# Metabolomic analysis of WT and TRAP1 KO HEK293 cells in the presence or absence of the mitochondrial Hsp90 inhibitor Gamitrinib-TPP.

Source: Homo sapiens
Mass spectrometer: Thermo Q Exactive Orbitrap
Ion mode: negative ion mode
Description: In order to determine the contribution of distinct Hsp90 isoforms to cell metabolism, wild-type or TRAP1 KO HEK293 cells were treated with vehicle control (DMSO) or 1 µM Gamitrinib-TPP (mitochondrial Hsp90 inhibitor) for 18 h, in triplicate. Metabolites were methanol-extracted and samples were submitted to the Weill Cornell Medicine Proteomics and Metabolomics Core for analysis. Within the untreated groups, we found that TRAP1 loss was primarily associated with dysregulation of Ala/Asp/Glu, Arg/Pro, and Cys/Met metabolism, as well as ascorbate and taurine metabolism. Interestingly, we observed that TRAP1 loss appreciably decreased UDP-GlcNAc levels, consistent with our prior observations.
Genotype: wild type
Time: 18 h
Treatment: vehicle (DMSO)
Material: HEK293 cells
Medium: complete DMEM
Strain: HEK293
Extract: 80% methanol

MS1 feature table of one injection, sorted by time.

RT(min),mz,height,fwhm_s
13.82,325.185,6.4e4,68
13.82,356.899,6.1e4,27
13.82,260.910,4.9e4,33
13.82,410.958,4.3e4,10
13.82,296.959,4.0e4,12
13.82,136.949,3.5e4,14
13.82,154.997,2.7e4,16
13.84,332.980,3.0e5,16
13.84,282.957,7.7e4,14
13.84,176.020,5.5e4,18
13.84,351.080,5.3e4,12
13.84,338.887,4.2e4,32
13.84,352.862,3.8e4,17
13.84,154.982,3.3e4,14
13.84,149.061,2.7e4,16
13.86,235.913,1.3e5,53
13.86,162.956,6.8e4,20
13.86,280.910,6.3e4,53
13.86,456.847,6.0e4,22
13.86,272.020,5.6e4,16
13.86,238.911,4.8e4,18
13.86,176.033,4.3e4,13
13.86,135.031,3.9e4,10
13.86,198.008,3.9e4,13
13.86,104.035,3.6e4,259
13.86,380.935,3.1e4,14
13.86,122.033,2.9e4,27
13.88,336.888,2.1e5,23
13.88,278.921,7.5e4,55
13.88,311.169,7.2e4,72
13.88,158.010,6.4e4,16
13.88,91.030,4.6e4,166
13.88,320.914,4.3e4,18
13.88,409.879,4.2e4,53
13.88,330.881,3.1e4,23
13.88,184.938,2.9e4,7
13.88,199.947,2.7e4,21
13.91,175.947,2.5e5,57
13.91,176.944,1.8e5,57
13.91,236.911,8.2e4,43
13.91,429.943,4.9e4,16
13.91,361.030,4.2e4,12
13.91,391.868,3.4e4,45
13.93,253.924,2.5e5,53
13.93,426.890,1.6e5,53
13.93,176.951,8.2e4,30
13.93,372.858,7.7e4,30
13.93,307.151,6.4e4,26
13.93,358.870,3.9e4,18
13.93,261.073,3.7e4,8
13.93,454.839,2.9e4,22
13.95,348.912,4.3e5,53
13.95,254.921,1.8e5,53
13.95,369.977,1.5e5,18
13.95,269.942,9.9e4,61
13.95,486.857,4.9e4,25
13.95,236.918,2.9e4,16
13.97,294.881,9.0e4,39
13.97,96.973,5.0e4,32
13.97,504.867,3.7e4,25
13.97,385.995,3.3e4,13
13.97,293.982,2.7e4,9
13.99,313.891,1.3e5,49
13.99,349.978,1.2e5,14
13.99,404.054,3.8e4,45
13.99,205.072,3.4e4,60
13.99,194.989,2.9e4,47
14.02,228.052,2.5e5,19
14.02,408.879,2.0e5,41
14.02,190.018,1.5e5,48
14.02,270.935,1.3e5,55
14.02,254.928,5.7e4,60
14.02,427.955,4.5e4,16
14.02,184.976,4.4e4,21
14.02,432.055,3.9e4,12
14.02,350.910,3.3e4,44
14.02,391.959,2.7e4,6
14.04,146.046,3.7e5,43
14.04,338.067,3.6e5,13
14.04,158.082,2.2e5,23
14.04,202.072,2.0e5,19
14.04,206.031,4.7e4,19
14.04,194.023,3.1e4,5
14.04,312.823,3.1e4,10
14.06,402.011,3.2e5,17
14.06,190.036,1.5e5,15
14.06,306.568,8.0e4,15
14.06,775.082,4.2e4,14
14.06,611.202,4.1e4,13
14.06,851.080,4.0e4,9
14.06,305.051,2.9e4,8
14.08,709.132,2.7e5,14
14.08,731.114,2.0e5,15
14.08,753.100,8.7e4,18
14.08,195.992,3.8e4,18
14.10,317.099,6.3e4,15
14.10,325.072,5.5e4,13
14.10,677.100,5.4e4,17
14.10,649.107,5.3e4,14
14.10,457.994,3.6e4,8
14.12,306.067,3.4e5,13
14.12,655.115,1.5e5,17
14.12,829.096,6.6e4,13
14.12,261.008,5.7e4,18
14.12,131.986,3.2e4,297
14.12,314.965,3.2e4,12
14.14,304.920,5.0e4,21
14.14,149.009,4.4e4,18
14.14,118.999,3.9e4,34
14.14,203.056,3.8e4,22
14.16,244.953,4.5e5,18
14.16,282.964,2.1e5,18
14.16,418.918,1.5e5,21
14.16,287.963,1.4e5,18
14.16,154.975,1.3e5,19
14.16,324.919,1.2e5,18
14.16,128.072,3.1e4,8
14.19,393.073,1.6e5,14
14.19,365.941,1.2e5,16
14.19,444.914,1.1e5,16
14.19,370.979,1.1e5,14
14.19,358.952,1.0e5,16
14.19,302.011,9.7e4,14
14.19,436.929,7.5e4,22
14.19,184.994,7.2e4,18
14.19,227.941,5.9e4,16
14.19,263.962,5.9e4,21
14.19,184.993,5.8e4,21
14.19,232.953,5.2e4,21
14.19,402.896,4.1e4,26
14.19,322.930,3.5e4,12
14.19,140.994,2.7e4,97
14.21,366.937,3.8e5,18
14.21,304.945,7.4e4,18
14.21,306.908,6.4e4,16
14.21,138.980,4.7e4,61
14.21,384.886,3.5e4,12
14.21,443.918,3.3e4,10
14.21,400.907,2.9e4,8
14.23,236.024,4.3e5,16
14.23,206.968,1.5e5,17
14.23,342.929,7.3e4,30
14.23,332.021,4.4e4,14
14.23,626.131,4.4e4,10
14.23,307.080,4.3e4,56
14.23,216.958,2.7e4,8
14.25,219.563,1.6e5,16
14.25,408.892,3.1e4,29
14.25,496.895,2.8e4,12
14.27,538.110,3.6e4,13
14.29,326.927,6.4e4,17
14.29,380.935,4.5e4,25
14.29,164.952,2.9e4,14
14.29,158.989,2.8e4,16
14.29,418.891,2.8e4,12
14.32,588.078,8.9e4,16
14.32,396.854,6.3e4,29
14.32,330.050,5.2e4,16
14.32,310.902,4.2e4,56
14.32,131.046,4.1e4,22
14.32,358.870,4.0e4,21
14.32,265.148,3.9e4,106
14.32,98.044,3.3e4,314
14.34,95.976,1.6e5,66
14.34,273.483,4.4e4,17
14.34,184.938,3.1e4,18
14.36,275.089,4.4e5,14
14.36,423.043,7.3e4,13
14.36,539.005,5.7e4,13
14.36,502.984,4.5e4,13
14.36,165.041,4.1e4,51
14.36,139.938,3.9e4,25
14.36,339.200,3.8e4,88
14.36,165.031,3.7e4,94
14.36,96.973,3.4e4,8
14.36,278.932,3.2e4,21
14.36,118.970,3.2e4,35
14.36,392.857,2.8e4,20
14.36,110.940,2.7e4,10
14.36,234.976,2.7e4,25
14.38,461.028,3.7e5,14
14.38,443.017,3.6e5,14
14.38,607.178,2.4e5,10
14.38,325.065,1.3e5,14
14.38,124.007,6.9e4,21
14.38,209.030,4.7e4,25
14.38,479.038,3.7e4,13
14.38,246.981,3.6e4,30
14.38,465.983,2.9e4,9
14.38,119.039,2.8e4,25
14.38,467.006,2.7e4,5
14.40,298.932,1.8e5,29
14.40,136.007,1.2e5,18
14.40,282.957,9.3e4,14
14.40,162.956,7.3e4,18
14.40,400.067,7.1e4,16
14.40,294.906,5.9e4,26
14.40,256.950,5.9e4,26
14.40,75.773,3.5e4,10
14.40,233.979,3.0e4,29
